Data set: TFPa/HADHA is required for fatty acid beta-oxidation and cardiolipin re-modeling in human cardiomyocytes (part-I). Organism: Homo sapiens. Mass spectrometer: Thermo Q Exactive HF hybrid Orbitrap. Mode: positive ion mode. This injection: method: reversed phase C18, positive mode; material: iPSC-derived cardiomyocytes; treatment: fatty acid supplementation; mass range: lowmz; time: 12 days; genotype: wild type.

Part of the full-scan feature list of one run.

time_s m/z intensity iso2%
617 801.6944 1.1e6 19
617 419.3156 2.0e5 -
617 1046.9103 2.0e5 -
617 907.8512 4.8e5 -
618 981.7878 7.1e5 -
618 214.0323 2.1e5 -
618 881.8350 2.0e5 -
618 199.1810 1.8e5 -
618 885.6683 1.7e5 -
619 214.1053 5.0e5 -
619 880.7760 4.4e5 -
619 843.6841 2.6e5 -
619 196.1591 1.7e5 -
619 906.8461 7.9e5 -
619 697.6897 2.0e5 -
619 217.9665 1.7e5 -
620 892.8327 1.4e6 23
620 906.7917 3.4e5 -
620 856.7343 3.2e5 -
620 195.1227 2.9e5 -
620 879.8141 2.9e5 -
620 974.8164 2.3e5 -
620 913.8045 1.9e5 -
620 908.8531 1.7e5 -
620 214.0706 2.8e5 -
621 855.7321 1.4e6 -
621 869.6995 6.1e5 -
621 890.8146 4.1e5 -
621 772.6810 3.5e5 -
621 911.6832 3.0e5 -
621 575.5046 3.0e5 -
621 921.8586 2.9e5 -
621 946.8699 1.9e6 -
621 904.8237 1.3e6 -
621 212.1886 1.1e6 -
621 692.6342 8.5e5 -
621 212.1951 6.6e5 -
621 212.4395 6.4e5 -
621 882.7507 4.7e5 -
621 696.6865 4.6e5 -
621 212.4458 3.8e5 -
621 577.5194 3.0e5 -
621 938.7034 2.9e5 -
621 663.4534 2.3e5 -
622 304.2082 3.9e5 -
623 920.8538 1.3e6 -
623 218.6924 1.3e6 -
623 930.8471 9.7e5 -
623 218.9432 7.9e5 -
623 218.6992 7.4e5 -
623 916.8320 5.6e5 -
623 214.0740 5.1e5 -
623 218.9500 4.6e5 -
623 937.6993 3.9e5 -
623 915.8106 2.9e5 -
623 576.5055 2.8e5 -
623 972.8865 9.7e5 -
623 896.7187 4.8e5 -
623 947.8727 4.6e5 -
623 225.2031 4.2e5 -
623 853.8487 3.3e5 -
623 986.9017 5.1e5 -
623 132.1656 2.0e5 -
624 225.1960 7.0e5 -
624 601.5190 3.5e5 -
624 225.4538 2.6e5 -
624 895.7152 7.8e5 -
624 956.8624 7.1e5 -
624 225.4468 4.7e5 -
624 956.7756 4.5e5 -
624 922.7347 3.5e5 -
624 917.8340 3.3e5 -
624 943.8512 2.3e5 -
625 908.7636 3.7e5 -
625 1029.8653 3.4e5 -
625 304.2139 3.3e5 -
625 1005.8592 2.1e5 -
625 1021.8962 2.0e5 -
625 214.1052 4.4e5 -
625 214.0703 2.1e5 -
625 217.9687 2.0e5 -
626 985.8980 1.3e6 -
626 955.7730 9.3e5 -
626 121.0284 4.5e5 -
626 1008.8073 2.5e5 -
626 780.7439 2.4e5 -
626 415.2116 2.1e5 -
626 886.7844 1.7e5 -
626 718.6499 2.0e6 16
626 369.3514 2.0e6 -
626 921.7298 7.1e5 -
626 957.8679 4.1e5 -
626 942.8465 4.0e5 -
626 1028.8639 3.9e5 -
626 908.8086 3.9e5 -
626 963.7150 3.9e5 62
626 279.1410 3.8e5 -
626 973.7431 2.2e5 -
626 773.6834 2.0e5 -
626 419.3154 1.9e5 -
